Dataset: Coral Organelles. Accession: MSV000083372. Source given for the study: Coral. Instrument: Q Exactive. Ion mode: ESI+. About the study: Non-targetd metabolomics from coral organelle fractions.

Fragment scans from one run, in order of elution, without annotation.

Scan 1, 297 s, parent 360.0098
strong (>30%): 302.211 302.181 260.162 109.069
medium (5-30%): 343.223 319.161 296.191 290.091 287.156 286.130 282.107 260.126 259.161 253.205 248.160 247.047 246.827 243.151 221.138 199.152 185.101 173.137 173.090 159.114 149.088 147.073 129.066 108.090

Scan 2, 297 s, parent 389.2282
strong (>30%): 389.230
medium (5-30%): 295.211 229.062 189.092 179.068 105.070 95.086
weak (<5%): 373.030 365.285 346.150 294.082 262.177 259.104 233.105 232.999 231.063 230.171 216.174 213.015 204.091 158.113 149.025 143.082 143.014 140.035 138.056 127.028 98.022

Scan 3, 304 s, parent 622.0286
strong (>30%): 622.028
medium (5-30%): 540.006 477.987
weak (<5%): 602.024 559.021 558.016 541.008 478.985 475.994 457.983 455.987 415.972 413.976 395.967 393.970 391.972 373.965 353.953 352.942 351.959 349.962 331.954 329.961 311.946 291.942 289.947 269.937 125.993

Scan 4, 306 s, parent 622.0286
strong (>30%): 622.029
medium (5-30%): 558.016 540.006 477.988 393.969
weak (<5%): 541.006 478.987 475.993 457.983 455.986 415.969 413.976 391.975 353.956 352.946 351.957 333.948 331.952 329.955 309.952 292.922 291.940 290.925 289.942 287.948 274.930 269.936 125.992

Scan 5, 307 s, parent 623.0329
strong (>30%): 623.031 558.017 540.004 477.988
medium (5-30%): 541.009 475.993 457.979 455.986 415.972 413.977 395.966 393.969 373.964 353.955 351.959 331.952 290.926 289.943 125.991
weak (<5%): 559.017 478.989 391.973 352.946 333.947 329.954 291.938 287.946 269.937

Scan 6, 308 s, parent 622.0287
strong (>30%): 622.028
medium (5-30%): 558.016 540.005 477.987
weak (<5%): 559.019 541.011 478.985 475.992 457.980 455.985 415.969 413.975 395.967 393.968 391.973 373.959 353.955 351.956 333.947 331.952 329.956 291.937 290.927 289.941 287.945 274.930 269.936 247.930

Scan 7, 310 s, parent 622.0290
strong (>30%): 622.029
medium (5-30%): 558.017 540.005 477.989
weak (<5%): 541.010 495.996 478.993 475.993 457.982 455.987 415.971 413.975 411.981 395.967 393.969 373.964 353.956 352.944 351.960 333.950 331.951 329.957 291.938 290.924 289.944 269.937 245.936 125.991

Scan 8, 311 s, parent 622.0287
strong (>30%): 622.029
medium (5-30%): 558.016 540.006 477.988
weak (<5%): 559.023 541.009 478.988 475.993 457.982 455.985 415.970 413.976 395.966 393.969 373.964 353.954 351.958 333.948 331.955 311.946 291.936 290.929 289.943 287.948 274.933 269.938 245.937 204.973

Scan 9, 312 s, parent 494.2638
strong (>30%): 458.289
medium (5-30%): 494.268 492.283 477.387 460.284 459.283 431.226 400.764 387.813 386.307 346.195 342.280 305.222 295.131 276.860 273.947 253.070 249.160 215.060 211.144 207.161 186.113 184.075 140.067 136.074 133.103 115.087 100.074

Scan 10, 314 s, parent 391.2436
strong (>30%): 391.247
medium (5-30%): 389.226 383.231 373.233 355.179 345.149 319.206 293.012 285.181 280.970 279.112 271.167 269.108 248.980 212.078 211.055 205.122 201.091 187.081 179.066 171.086 166.091 135.049 129.078 128.061 120.082 117.068 98.978

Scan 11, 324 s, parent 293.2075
strong (>30%): 149.022
medium (5-30%): 221.045 163.040
weak (<5%): 281.202 230.189 163.011 150.029 150.016 147.121 121.030 106.069

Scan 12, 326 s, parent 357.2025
strong (>30%): 357.207
medium (5-30%): 327.168 306.104 245.117 243.098 238.083 231.058 217.165 213.036 189.163 189.022 183.120 179.079 173.117 173.054 171.123 170.105 153.001 149.027 147.113 145.069 143.087 109.102 107.053 104.077 96.090

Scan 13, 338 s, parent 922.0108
strong (>30%): 922.008
medium (5-30%): 297.183 283.279 282.274 232.039
weak (<5%): 789.978 750.829 536.249 535.282 509.839 509.796 504.192 489.263 421.234 405.216 375.259 375.112 336.146 332.191 284.100 252.255 245.102 182.066 175.014 158.095 155.014 138.901 136.074

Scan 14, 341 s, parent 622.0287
strong (>30%): 622.029
medium (5-30%): 558.017 540.005 477.988
weak (<5%): 559.021 541.010 478.981 475.994 457.984 455.986 415.972 413.976 395.964 393.970 391.970 373.964 353.954 351.961 333.950 331.952 311.948 291.941 290.928 289.940 287.947 269.934 204.975 125.992

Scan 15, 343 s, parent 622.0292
strong (>30%): 622.029
medium (5-30%): 558.017 540.006 477.990
weak (<5%): 559.023 541.007 478.988 475.993 457.982 455.987 415.974 413.976 395.966 393.970 373.963 353.956 351.960 331.953 329.959 311.949 309.950 291.937 290.929 289.943 287.946 269.937 168.002 125.992

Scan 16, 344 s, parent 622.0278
strong (>30%): 622.028
medium (5-30%): 558.016 540.004 477.988
weak (<5%): 559.015 541.010 478.991 475.992 457.983 455.985 416.958 415.971 413.976 395.966 393.968 373.964 371.966 353.953 351.959 333.949 331.952 329.956 292.921 291.938 290.927 289.943 287.948 269.935

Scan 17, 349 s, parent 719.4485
strong (>30%): 383.218 359.217
medium (5-30%): 385.234 384.220 381.199 360.221
weak (<5%): 405.203 382.205 361.233 357.200

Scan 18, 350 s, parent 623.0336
strong (>30%): 623.031 558.017 540.004 477.988
medium (5-30%): 541.008 478.987 475.993 457.982 455.986 415.970 413.977 393.969 373.963 351.958 331.953 289.941
weak (<5%): 559.021 395.962 329.956 290.927 287.946

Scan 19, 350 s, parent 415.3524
strong (>30%): 116.073 115.088
medium (5-30%): 397.328 381.202 380.311 332.151 273.136 269.067 251.051 239.059 232.207 219.041 213.052 203.146 201.051 193.176 187.112 187.086 178.984 174.095 160.103 159.082 153.056 141.067 135.114 111.115 100.099 97.082

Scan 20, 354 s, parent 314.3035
strong (>30%): 296.293 278.284 266.281
medium (5-30%): 298.299 297.299 279.283 267.283 198.222 169.095 141.063 95.085
weak (<5%): 268.273 264.266 225.042 197.135 197.092 187.109 185.100 171.122 145.100 135.117 131.084 129.067 124.117 123.115 123.082 111.041 97.100

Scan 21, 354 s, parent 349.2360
strong (>30%): 333.240 317.212 313.209 299.207 289.209 281.188 271.203 253.198 201.172 201.126 193.196 191.141 187.126 181.083 179.020 177.124 173.095 168.847 159.120 158.105 134.101 133.103 131.084 127.111 123.100 123.079 119.088 105.071

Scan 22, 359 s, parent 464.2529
strong (>30%): 428.276
medium (5-30%): 464.251 429.278
weak (<5%): 430.285 428.218 329.193 328.188 107.085

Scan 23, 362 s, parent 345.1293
strong (>30%): 303.083 149.023
medium (5-30%): 345.125 304.085 150.026
weak (<5%): 331.206 305.042 259.161 247.026 245.079 197.134 196.120 171.119 169.115 167.039 165.053 151.108 148.968 143.086 123.080 121.101 109.103 95.059

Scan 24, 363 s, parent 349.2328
strong (>30%): 349.233
medium (5-30%): 345.195 331.188 289.080 287.216 275.863 250.107 243.129 223.112 192.964 190.959 172.091 169.100 167.082 158.099 157.084 154.080 147.116 147.084 137.064 135.037 133.101 128.989 128.062 97.074

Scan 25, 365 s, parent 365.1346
strong (>30%): 365.136
medium (5-30%): 335.184 249.108 187.117 185.058 173.133 169.099 161.132 160.005 157.098 155.085 145.008 131.086 121.095 111.078 109.104 107.045 99.076 95.088
weak (<5%): 319.076 257.169 243.063 196.083 192.040 182.161 175.027 161.092 139.106

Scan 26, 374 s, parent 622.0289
strong (>30%): 622.029
medium (5-30%): 558.017 540.005 477.988
weak (<5%): 619.307 541.008 495.997 478.979 475.991 457.986 455.987 415.970 413.976 411.981 393.969 373.962 353.957 352.941 351.959 349.963 331.953 292.923 291.938 290.925 289.942 287.945 269.933 125.991

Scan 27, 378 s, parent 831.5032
strong (>30%): 427.244 367.223
medium (5-30%): 428.247 368.227
weak (<5%): 369.230

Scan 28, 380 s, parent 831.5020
strong (>30%): 427.242 367.222
medium (5-30%): 428.244 369.231 368.225
weak (<5%): 459.205 429.255 307.196 147.115

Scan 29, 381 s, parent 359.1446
strong (>30%): 359.144
medium (5-30%): 303.081 149.023
weak (<5%): 305.093 304.082 303.007 265.081 255.160 253.071 247.021 246.068 245.076 213.163 205.089 199.148 193.972 187.115 181.123 158.092 155.085 151.052 150.022 148.998 145.064 143.087 131.080 128.057 124.038

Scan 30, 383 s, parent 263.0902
strong (>30%): 149.024
medium (5-30%): 150.026 121.029
weak (<5%): 254.109 230.177 206.256 170.108 123.038 106.069

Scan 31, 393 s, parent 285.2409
strong (>30%): 285.242 235.135 229.161 182.109 177.164 177.141 175.143 159.116 156.097 153.128 149.133 135.117 130.050 118.062 111.110 109.102 97.066 95.089

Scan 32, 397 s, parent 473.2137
strong (>30%): 473.214 399.178 321.168 303.162
medium (5-30%): 417.181 400.183 393.242 344.146 343.152 325.136 322.191 307.107 304.163 299.162 285.147 275.155 258.162 257.150 247.166 229.154 211.148 195.117 193.086 193.047 175.148 173.135 171.118 123.115

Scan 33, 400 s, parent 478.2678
strong (>30%): 442.292
medium (5-30%): 478.265 443.292
weak (<5%): 444.300 193.122 175.109

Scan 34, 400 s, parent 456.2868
strong (>30%): 228.114 211.089 175.110
medium (5-30%): 408.235 406.249 379.287 322.205 254.097 230.113 213.086 212.097 210.146 210.104 193.138 193.119 192.135 176.115 169.080 158.072 157.100 151.113 147.117 147.083 133.095 119.088 109.063 105.072 96.083

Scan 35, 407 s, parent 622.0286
strong (>30%): 622.029
medium (5-30%): 558.017 540.005 477.988
weak (<5%): 541.008 478.990 475.993 457.979 455.987 416.960 415.972 413.974 411.979 395.964 393.969 353.955 351.958 349.963 331.955 329.958 309.954 291.937 290.925 289.941 274.930 269.933 248.982 125.990

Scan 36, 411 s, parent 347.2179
strong (>30%): 347.217
medium (5-30%): 345.252 329.305 311.030 309.178 307.127 302.254 286.248 274.265 247.159 225.033 207.065 196.995 195.013 189.001 180.146 179.142 172.121 154.021 151.983 149.099 143.963 141.064 135.043 133.103 119.086 109.108 95.088

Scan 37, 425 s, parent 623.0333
strong (>30%): 623.027 558.011 540.001 477.984
medium (5-30%): 541.007 475.988 457.975 455.983 415.969 413.974 393.967 351.958 331.952
weak (<5%): 391.971 333.949 311.943 290.926 289.938 287.945 245.932 204.972

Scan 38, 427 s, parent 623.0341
strong (>30%): 623.032 558.017 540.006 477.987
medium (5-30%): 541.007 475.992 457.979 455.988 415.972 413.976 395.964 393.971 353.954 351.958 333.946 331.952 290.927 289.942 287.949
weak (<5%): 559.017 373.963 371.967 354.941 311.946 309.952 292.921 291.939 269.936

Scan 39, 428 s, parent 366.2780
strong (>30%): 157.100
medium (5-30%): 347.260 211.152 159.116 158.104 142.078 109.099 105.071
weak (<5%): 263.193 253.061 252.184 230.110 226.167 203.137 197.133 171.117 165.137 155.082 151.148 146.103 144.099 143.082 137.133 131.087 122.095 119.090 111.117 95.082

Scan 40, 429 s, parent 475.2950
strong (>30%): 363.171 307.108 251.047
medium (5-30%): 364.173 309.115 308.108 252.049 147.119
weak (<5%): 459.301 419.154 397.323 365.187 325.115 307.063 269.050 252.018 250.805 245.069 219.055 209.142 181.130 178.126 175.011 161.061 107.036

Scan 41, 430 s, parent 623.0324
strong (>30%): 623.031 558.016 540.005 477.987
medium (5-30%): 541.008 475.993 457.983 455.987 415.973 413.975 393.971 373.959 351.958 331.953 291.939
weak (<5%): 559.019 478.987 411.984 395.965 371.969 354.938 353.957 333.950 290.924 289.941 287.948 269.932 267.943

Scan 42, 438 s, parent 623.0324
strong (>30%): 623.030 558.014 540.004 477.986
medium (5-30%): 541.005 475.990 457.981 455.985 415.968 413.974 395.969 393.967 391.971 353.955 351.959 331.953 291.939 289.943 287.946
weak (<5%): 621.388 559.015 478.983 414.972 373.963 329.957 311.948

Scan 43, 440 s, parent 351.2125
strong (>30%): 151.037 137.021
medium (5-30%): 351.212 349.267 349.181 338.157 295.290 203.182 187.143 179.137 178.023 174.039 171.065 169.099 152.040 147.104 143.037 138.029 137.093 136.958 136.934 131.085 129.053 125.021 115.131 111.041 101.057 100.111

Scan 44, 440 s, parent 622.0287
strong (>30%): 622.028
medium (5-30%): 540.007 477.989
weak (<5%): 559.016 558.017 541.008 538.255 478.982 475.991 457.985 455.987 415.972 413.976 411.974 395.965 393.967 373.964 353.955 351.959 333.950 331.951 329.956 311.949 291.935 290.927 289.943 287.947 269.938

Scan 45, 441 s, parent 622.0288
strong (>30%): 622.029
medium (5-30%): 558.018 540.006 477.989
weak (<5%): 564.347 563.348 541.008 478.986 475.994 457.985 455.987 415.974 413.974 395.965 393.970 373.963 351.956 332.937 331.952 329.956 311.945 290.928 289.943 287.945 269.935 247.930 245.938 125.991

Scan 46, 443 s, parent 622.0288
strong (>30%): 622.029
medium (5-30%): 558.018 540.005 477.988
weak (<5%): 559.026 541.012 478.982 475.994 457.985 455.987 415.971 413.976 395.966 393.969 373.963 353.955 351.958 331.953 329.955 311.946 291.940 290.931 289.940 287.948 274.931 269.937 248.982 247.933

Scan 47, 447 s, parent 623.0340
strong (>30%): 623.031 540.005 477.988
medium (5-30%): 558.015 541.009 475.992 455.985 415.972 413.978 393.968 351.960 331.954 291.936 289.942
weak (<5%): 602.021 559.020 478.983 457.978 416.969 395.961 373.964 353.956 333.949 311.944 290.928 287.947 274.931 269.936

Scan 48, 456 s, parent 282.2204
strong (>30%): 282.220 134.096
medium (5-30%): 211.137 210.128 135.098
weak (<5%): 240.272 196.113 150.068 147.115 106.069

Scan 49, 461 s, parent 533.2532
strong (>30%): 533.250 516.243 515.241
medium (5-30%): 517.252 505.256 500.215
weak (<5%): 518.234 506.256 501.223 490.221 489.263 487.237 486.201 471.258 471.177

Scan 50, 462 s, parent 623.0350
strong (>30%): 623.031 558.014 540.005 477.987
medium (5-30%): 621.388 541.006 475.992 457.981 455.985 415.969 413.976 393.969 391.974 351.959 331.951 291.940 290.926 289.943 287.948 269.939
weak (<5%): 559.023 478.973 395.967 373.965 353.954 349.959 333.950 292.918

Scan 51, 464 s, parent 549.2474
strong (>30%): 549.242 505.258 503.237 477.260
medium (5-30%): 531.241 522.251 521.246 506.265 504.246 494.215 493.219 479.263 478.264 476.221 449.232
weak (<5%): 532.242 523.252 521.159 507.264 490.240 488.220 478.192 463.230 462.241 462.182 448.225 434.248 421.225
